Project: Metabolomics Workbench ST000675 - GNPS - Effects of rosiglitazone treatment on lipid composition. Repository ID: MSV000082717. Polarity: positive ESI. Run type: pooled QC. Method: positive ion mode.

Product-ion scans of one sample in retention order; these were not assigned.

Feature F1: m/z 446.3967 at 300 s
428.3925/1.000 165.0906/0.771 429.3700/0.441 290.2876/0.382 139.0771/0.381
428.3597/0.275 308.2951/0.221 428.3738/0.141 124.1161/0.125 446.3971/0.087

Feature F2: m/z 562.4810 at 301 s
400.3489/1.000 562.4758/0.757 399.3472/0.662 100.1147/0.344 296.2916/0.317
88.1158/0.184 502.3673/0.165 294.2726/0.042

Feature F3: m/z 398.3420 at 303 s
398.3430/1.000 294.2794/0.320 117.0715/0.164 265.2564/0.045 135.1150/0.030
115.0542/0.027 165.1595/0.015 83.0872/0.015 67.0586/0.015 123.1273/0.013

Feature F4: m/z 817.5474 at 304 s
817.5574/1.000 688.3977/0.561 632.3350/0.225 744.4659/0.112 576.2602/0.110
219.1753/0.095 470.2328/0.085 800.5363/0.071 163.1127/0.069 576.2806/0.048

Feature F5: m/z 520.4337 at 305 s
88.1137/1.000 503.3017/0.379 309.2727/0.223 503.3248/0.190

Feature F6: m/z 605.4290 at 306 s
398.3427/1.000 294.2804/0.250 605.4229/0.247 560.3652/0.131 117.0705/0.067
265.2578/0.036

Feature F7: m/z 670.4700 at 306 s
653.4387/1.000 519.3724/0.959 653.4921/0.925 119.0877/0.540 385.2881/0.522
653.4114/0.396 309.2851/0.273 481.3992/0.162 397.2614/0.132 599.5158/0.108

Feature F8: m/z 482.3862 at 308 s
424.3325/1.000 165.0925/0.092 465.3851/0.082 447.3786/0.080 424.3598/0.052

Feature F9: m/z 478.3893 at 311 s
88.1139/1.000 478.3832/0.654 433.3243/0.135 149.0240/0.127 461.3557/0.050
337.2645/0.043 433.3537/0.033

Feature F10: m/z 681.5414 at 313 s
681.5458/1.000 565.2455/0.261 59.0650/0.173 509.1765/0.138 664.4467/0.094
621.3069/0.091 509.1988/0.083 621.3324/0.061 453.1169/0.026

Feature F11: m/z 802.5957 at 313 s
802.5867/1.000 784.5908/0.219 184.0721/0.121 740.5114/0.104 504.2837/0.050
740.4855/0.040 785.4850/0.033 715.4293/0.031 707.5347/0.031 184.0873/0.031

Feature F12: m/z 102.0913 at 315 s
60.0481/1.000 102.0936/0.890 60.0840/0.203 58.0683/0.098 74.0991/0.096

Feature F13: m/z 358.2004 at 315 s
341.0962/1.000 358.1974/0.164 256.9606/0.145 247.0555/0.130 215.0267/0.075
229.0462/0.048 215.0809/0.046 265.0665/0.038

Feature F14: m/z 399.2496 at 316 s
399.2485/1.000 299.1670/0.297 256.9651/0.263 199.0669/0.198 338.9681/0.187
59.0627/0.018

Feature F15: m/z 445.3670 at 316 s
445.3629/1.000 417.3797/0.335 428.3587/0.221 193.0853/0.124 137.0543/0.083
139.0750/0.063 135.1172/0.062 109.0669/0.056 207.1339/0.026

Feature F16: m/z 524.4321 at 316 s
159.0788/1.000 489.3878/0.755 160.0852/0.549 489.4014/0.379 107.0470/0.364
159.0221/0.349 311.2589/0.173 489.4245/0.163 227.1567/0.142 133.0670/0.141

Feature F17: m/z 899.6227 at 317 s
899.6154/1.000 309.2820/0.100 817.5060/0.081 817.4697/0.039 726.5185/0.037
841.5057/0.021 839.4794/0.020 681.2936/0.018 100.1133/0.017 279.0954/0.011

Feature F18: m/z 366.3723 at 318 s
366.3707/1.000 279.0944/0.724 88.1136/0.188 201.0422/0.139 223.1095/0.105
157.9736/0.071 331.3315/0.051 83.0914/0.026

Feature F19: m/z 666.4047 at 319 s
621.3494/1.000 621.3127/0.406 631.4825/0.147 509.1877/0.099 649.3409/0.083
335.1860/0.069 415.1804/0.064 631.4503/0.063 491.3842/0.042 367.2515/0.032

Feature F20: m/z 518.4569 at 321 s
518.4564/1.000 88.1132/0.260 431.3526/0.199 167.0721/0.051 413.3456/0.024

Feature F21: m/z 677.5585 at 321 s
677.5609/1.000 184.0733/0.373

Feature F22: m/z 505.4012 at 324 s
470.3873/1.000 59.0630/0.768 447.3866/0.759 432.3648/0.426 165.0850/0.132

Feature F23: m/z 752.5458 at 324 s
693.4444/1.000 569.4540/0.785 547.4753/0.375 146.9813/0.124 547.5635/0.051
439.2195/0.049

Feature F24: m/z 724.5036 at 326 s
724.4948/1.000 309.2894/0.248 541.4774/0.119 355.0624/0.048 311.2878/0.045

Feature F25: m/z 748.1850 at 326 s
748.1838/1.000 309.2782/0.977 742.1624/0.174 742.5143/0.160 689.5757/0.112
133.0862/0.107 310.2816/0.088 742.4966/0.048 476.3109/0.046 742.1946/0.044

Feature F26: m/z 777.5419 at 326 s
355.0711/1.000 356.0721/0.952 371.1012/0.935 372.1029/0.871 742.1933/0.707
504.1076/0.631 430.0876/0.589 446.1194/0.585 281.0511/0.577 341.0172/0.470

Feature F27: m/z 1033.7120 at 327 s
1033.7178/1.000 283.2600/0.113 1025.2018/0.108 309.2797/0.050 133.0866/0.014
643.2960/0.011 397.2278/0.009 469.3840/0.006 441.3445/0.006 283.2816/0.005

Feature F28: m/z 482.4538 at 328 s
264.2701/1.000 464.4546/0.943 465.3908/0.357 465.3812/0.298 252.2724/0.131
282.2753/0.046 177.1089/0.037

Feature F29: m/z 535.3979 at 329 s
535.4024/1.000 207.1383/0.531 235.1333/0.232 253.1463/0.206 428.0928/0.134
398.0556/0.129 398.0303/0.129 88.1125/0.101 207.1509/0.093 253.1239/0.069

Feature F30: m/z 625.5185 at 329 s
625.5192/1.000 339.2872/0.149 590.4786/0.091 352.2296/0.075 608.4586/0.062
339.3011/0.037 203.1754/0.036 352.2018/0.028 393.3012/0.020 59.0693/0.019

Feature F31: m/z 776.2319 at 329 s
776.2329/1.000 355.0704/0.434 371.1028/0.400 445.1189/0.229 429.0882/0.212
281.0531/0.199 741.1902/0.152 341.0160/0.149 503.1097/0.143 266.9992/0.083

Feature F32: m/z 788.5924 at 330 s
599.5053/1.000 730.5400/0.733 603.5292/0.188 184.0741/0.134 771.5312/0.089
313.2707/0.066 771.5089/0.059 730.5858/0.048 602.5184/0.035 601.5221/0.035

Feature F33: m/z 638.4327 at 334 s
621.3126/1.000 638.4356/0.994 88.1128/0.330 509.1868/0.216 565.2463/0.129
335.1796/0.070 271.2090/0.031

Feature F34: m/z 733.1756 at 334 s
733.1692/1.000 309.2822/0.503 309.2949/0.084 309.2676/0.070 265.2462/0.039
185.0796/0.032

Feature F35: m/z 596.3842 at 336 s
596.3897/1.000 551.3313/0.921 439.2036/0.884 495.2669/0.524 383.1405/0.333
327.0936/0.041

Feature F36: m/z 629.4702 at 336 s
317.2155/1.000

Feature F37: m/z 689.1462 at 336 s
548.4718/1.000 547.4659/0.893 309.2796/0.756 689.1511/0.580

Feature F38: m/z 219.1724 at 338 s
219.1752/1.000 98.9773/0.799 159.0327/0.306 203.1433/0.298 159.0035/0.114
105.0666/0.088 54.9903/0.069 121.1028/0.059 133.1028/0.047 161.1288/0.047

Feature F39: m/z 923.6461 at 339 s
923.6533/1.000 309.2794/0.135 283.2622/0.131 915.1206/0.070 811.6291/0.018
915.1684/0.012 140.0653/0.010 133.0895/0.007 177.1099/0.006 564.4457/0.005

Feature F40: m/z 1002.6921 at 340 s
1002.6955/1.000 309.2801/0.199 994.1807/0.091 994.6993/0.017 985.6523/0.014
608.4703/0.014 177.1132/0.013 917.5567/0.011 310.2844/0.010 353.3077/0.009

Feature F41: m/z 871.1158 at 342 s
871.1183/1.000 309.2814/0.401 862.6010/0.118 862.1062/0.083 862.6381/0.069
310.2885/0.048 310.2729/0.040 177.1135/0.017 307.2625/0.017 419.2283/0.013

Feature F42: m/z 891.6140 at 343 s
614.5237/1.000 874.5527/0.242 613.5178/0.193 327.2872/0.054

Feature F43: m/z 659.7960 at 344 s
309.2793/1.000 659.7995/0.463 654.1277/0.058 310.2887/0.040 463.2494/0.032

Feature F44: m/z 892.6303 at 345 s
892.6318/1.000 309.2780/0.281 884.1039/0.089 615.5286/0.076 614.5103/0.026
875.6083/0.023 121.1072/0.022 177.1087/0.021 884.1493/0.016 507.2912/0.012

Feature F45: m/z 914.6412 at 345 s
914.6356/1.000 309.2791/0.275 906.1280/0.110 722.5499/0.031 906.0885/0.028
906.6451/0.028 722.5822/0.019 133.0861/0.018 195.1210/0.013 291.2640/0.012

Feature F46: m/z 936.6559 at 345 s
936.6516/1.000 309.2785/0.321 928.1368/0.152 133.0859/0.016 441.3747/0.013
335.2913/0.011 243.1212/0.011 928.6382/0.010 177.1131/0.010

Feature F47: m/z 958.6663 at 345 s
958.6672/1.000 309.2787/0.263 950.1564/0.134 725.5619/0.017 133.0874/0.014
950.6492/0.014 353.3015/0.013 520.4144/0.011 335.2874/0.011 177.1117/0.010

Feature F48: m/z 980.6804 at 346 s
980.6769/1.000 309.2796/0.238 972.1683/0.116 335.2870/0.012 683.4665/0.011
972.6936/0.010 963.6677/0.010 415.2563/0.009 371.2249/0.008 177.1169/0.008

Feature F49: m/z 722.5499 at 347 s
722.5464/1.000 502.4998/0.090 693.0189/0.079 520.5004/0.069 692.9954/0.055
631.0281/0.039 520.5174/0.038 184.0750/0.035 280.2642/0.035 705.5371/0.028

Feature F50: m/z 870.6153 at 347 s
870.6175/1.000 309.2787/0.270 783.5818/0.105 862.1001/0.068 432.2693/0.031
782.5817/0.030 184.0689/0.028 862.1351/0.028 862.6132/0.021 810.4820/0.020

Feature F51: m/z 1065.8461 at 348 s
725.5635/1.000 703.5837/0.508 1065.8441/0.293 184.0761/0.199 703.5440/0.155

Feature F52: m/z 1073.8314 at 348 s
1073.8358/1.000 722.5510/0.055 814.1104/0.029 725.5474/0.023 309.2761/0.018
1015.7096/0.016 865.4966/0.015 1065.2363/0.008 520.5040/0.006

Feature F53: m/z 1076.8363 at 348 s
725.5576/1.000 666.4772/0.112 542.4969/0.101 666.4985/0.072 570.3748/0.043
804.5381/0.041 707.5641/0.039

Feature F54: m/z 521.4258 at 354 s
445.3710/1.000 427.3559/0.153 521.4276/0.133 193.0909/0.088 429.3627/0.088
289.2863/0.072 165.0984/0.068 242.1614/0.066 307.3020/0.056 163.1438/0.054

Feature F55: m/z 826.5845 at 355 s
309.2818/1.000 184.0707/0.951 627.5328/0.548 773.6063/0.435 739.3916/0.312
732.5646/0.310 579.5235/0.301 577.5471/0.300 509.3676/0.282 601.5155/0.256

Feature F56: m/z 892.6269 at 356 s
892.6292/1.000 309.2801/0.308 884.1152/0.130 615.5342/0.036 133.0879/0.017
875.6040/0.014 503.4036/0.012 177.1090/0.012

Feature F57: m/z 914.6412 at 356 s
914.6453/1.000 309.2806/0.164 906.1180/0.080 906.1587/0.061 627.5414/0.020
906.6310/0.019 619.4745/0.016 896.6653/0.014 783.6035/0.013 783.5620/0.009

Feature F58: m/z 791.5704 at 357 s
733.5573/1.000 184.0741/0.125 732.5524/0.106 370.3603/0.031

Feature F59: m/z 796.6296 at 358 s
796.6187/1.000 523.3612/0.438 591.5001/0.353 779.6083/0.327 483.3679/0.292
761.5997/0.284 505.3473/0.099 227.1281/0.072 607.4834/0.058 184.0750/0.049

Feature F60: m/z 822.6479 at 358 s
805.6110/1.000 787.6060/0.807 523.3667/0.689 617.5165/0.425 184.0728/0.419
509.3850/0.213 507.3675/0.159 531.3531/0.153 769.6025/0.152 493.4014/0.144
